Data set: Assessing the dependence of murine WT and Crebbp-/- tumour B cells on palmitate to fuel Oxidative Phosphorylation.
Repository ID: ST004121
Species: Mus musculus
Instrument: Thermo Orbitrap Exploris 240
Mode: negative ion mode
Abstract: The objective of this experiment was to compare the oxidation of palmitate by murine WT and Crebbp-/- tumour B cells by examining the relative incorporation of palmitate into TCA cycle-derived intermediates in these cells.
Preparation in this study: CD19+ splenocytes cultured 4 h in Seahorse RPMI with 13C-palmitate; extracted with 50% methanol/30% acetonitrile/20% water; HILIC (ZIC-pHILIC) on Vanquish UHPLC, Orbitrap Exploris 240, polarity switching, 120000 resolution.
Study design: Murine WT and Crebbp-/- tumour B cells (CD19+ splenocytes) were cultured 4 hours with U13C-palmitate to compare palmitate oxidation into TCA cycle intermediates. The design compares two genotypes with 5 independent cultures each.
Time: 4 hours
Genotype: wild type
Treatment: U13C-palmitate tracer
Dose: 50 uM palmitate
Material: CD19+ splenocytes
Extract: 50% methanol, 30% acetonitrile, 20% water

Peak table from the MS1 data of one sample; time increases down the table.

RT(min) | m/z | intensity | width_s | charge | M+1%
15.63 | 630.672 | 3.2e4 | 6 | - | -
15.63 | 662.671 | 3.2e4 | 6 | - | -
15.65 | 480.738 | 4.3e5 | 13 | - | -
15.65 | 320.844 | 2.3e5 | 14 | - | -
15.65 | 458.756 | 1.7e5 | 11 | - | -
15.65 | 482.735 | 1.5e5 | 13 | - | -
15.65 | 618.650 | 1.1e5 | 11 | - | -
15.65 | 294.826 | 1.1e5 | 11 | - | -
15.65 | 156.914 | 9.1e4 | 10 | - | -
15.65 | 119.002 | 8.9e4 | 12 | - | -
15.65 | 376.771 | 8.8e4 | 10 | - | -
15.65 | 338.815 | 8.6e4 | 10 | - | -
15.65 | 680.650 | 7.9e4 | 9 | - | -
15.65 | 558.712 | 7.9e4 | 9 | - | -
15.65 | 598.666 | 5.6e4 | 9 | - | -
15.65 | 620.648 | 5.3e4 | 10 | - | -
15.65 | 603.707 | 4.1e4 | 9 | - | -
15.65 | 172.917 | 4.1e4 | 38 | - | -
15.65 | 570.703 | 3.9e4 | 7 | - | -
15.65 | 661.672 | 3.9e4 | 8 | - | -
15.65 | 660.666 | 3.8e4 | 8 | - | -
15.65 | 611.694 | 3.7e4 | 6 | - | -
15.65 | 476.727 | 3.6e4 | 6 | - | -
15.65 | 538.702 | 3.4e4 | 10 | - | -
15.65 | 156.991 | 3.2e4 | 11 | - | -
15.66 | 116.929 | 2.1e5 | 4 | - | -
15.66 | 130.975 | 7.6e4 | 15 | - | -
15.66 | 740.588 | 5.0e4 | 11 | - | -
15.66 | 642.669 | 4.9e4 | 15 | - | -
15.66 | 561.716 | 4.5e4 | 10 | - | -
15.66 | 718.606 | 4.3e4 | 9 | - | -
15.66 | 422.798 | 4.0e4 | 13 | - | -
15.66 | 282.888 | 3.6e4 | 15 | - | -
15.66 | 110.001 | 3.4e4 | 16 | - | -
15.66 | 826.569 | 3.4e4 | 11 | - | -
15.66 | 544.736 | 3.3e4 | 12 | - | -
15.68 | 89.024 | 6.5e5 | 40 | 1 | 4
15.68 | 501.746 | 3.7e4 | 6 | - | -
15.69 | 438.772 | 4.4e4 | 11 | - | -
15.76 | 116.929 | 5.5e5 | 4 | - | -
15.76 | 194.906 | 5.1e5 | 4 | - | -
15.76 | 488.782 | 1.4e5 | 10 | - | -
15.76 | 554.754 | 1.0e5 | 11 | - | -
15.76 | 440.802 | 7.4e4 | 7 | - | -
15.76 | 676.693 | 6.9e4 | 6 | - | -
15.76 | 379.833 | 4.8e4 | 5 | - | -
15.76 | 387.821 | 3.6e4 | 6 | - | -
15.77 | 298.877 | 3.7e4 | 25 | - | -
15.79 | 409.931 | 4.8e4 | 16 | - | -
15.79 | 256.864 | 4.5e4 | 19 | - | -
15.79 | 378.802 | 3.2e4 | 13 | - | -
15.80 | 296.856 | 6.1e4 | 15 | - | -
15.82 | 432.816 | 3.0e5 | 15 | - | -
15.82 | 472.808 | 8.9e4 | 15 | - | -
15.82 | 434.813 | 4.5e4 | 13 | - | -
15.82 | 343.959 | 3.4e4 | 20 | - | -
15.82 | 402.820 | 3.3e4 | 18 | - | -
15.84 | 282.903 | 5.7e4 | 18 | - | -
15.84 | 362.828 | 4.2e4 | 16 | - | -
15.85 | 162.960 | 2.5e5 | 9 | - | -
15.87 | 216.931 | 3.6e4 | 37 | - | -
15.87 | 346.854 | 3.4e4 | 25 | - | -
15.88 | 310.878 | 4.0e5 | 19 | - | -
15.88 | 228.932 | 3.3e5 | 53 | - | -
15.88 | 350.870 | 2.7e5 | 16 | - | -
15.88 | 416.842 | 2.3e5 | 11 | - | -
15.88 | 334.896 | 1.2e5 | 23 | - | -
15.88 | 294.904 | 1.2e5 | 41 | - | -
15.88 | 456.834 | 8.8e4 | 7 | - | -
15.88 | 400.868 | 7.4e4 | 14 | - | -
15.88 | 424.829 | 4.1e4 | 8 | - | -
15.88 | 522.806 | 4.1e4 | 10 | - | -
15.90 | 188.939 | 1.4e5 | 65 | - | -
15.92 | 280.882 | 5.6e4 | 26 | - | -
15.92 | 386.846 | 3.4e4 | 23 | - | -
15.93 | 262.904 | 6.0e4 | 27 | - | -
15.93 | 433.949 | 3.4e4 | 24 | - | -
15.95 | 194.906 | 3.7e5 | 7 | - | -
15.95 | 327.985 | 8.7e4 | 29 | - | -
15.95 | 393.957 | 6.2e4 | 26 | - | -
15.95 | 268.924 | 5.7e4 | 45 | - | -
15.97 | 116.929 | 2.5e5 | 26 | - | -
15.97 | 174.918 | 4.3e4 | 27 | - | -
15.97 | 206.950 | 3.3e4 | 57 | - | -
15.98 | 240.890 | 7.2e4 | 28 | - | -
16.00 | 94.993 | 3.4e5 | 43 | - | -
16.00 | 238.889 | 5.3e4 | 32 | - | -
16.00 | 287.993 | 4.8e4 | 26 | - | -
16.00 | 278.882 | 3.9e4 | 27 | - | -
16.02 | 118.051 | 4.4e4 | 220 | - | -
16.03 | 196.932 | 4.0e4 | 25 | - | -
16.03 | 344.854 | 3.3e4 | 29 | - | -
16.11 | 165.058 | 6.8e4 | 7 | - | -
16.16 | 165.058 | 7.0e4 | 14 | - | -
16.18 | 103.999 | 4.8e4 | 176 | - | -
16.20 | 118.952 | 4.4e4 | 139 | - | -
16.20 | 266.929 | 4.3e4 | 62 | - | -
16.23 | 94.993 | 3.7e5 | 14 | - | -
16.23 | 224.916 | 8.5e4 | 89 | - | -
16.23 | 200.957 | 6.3e4 | 117 | - | -
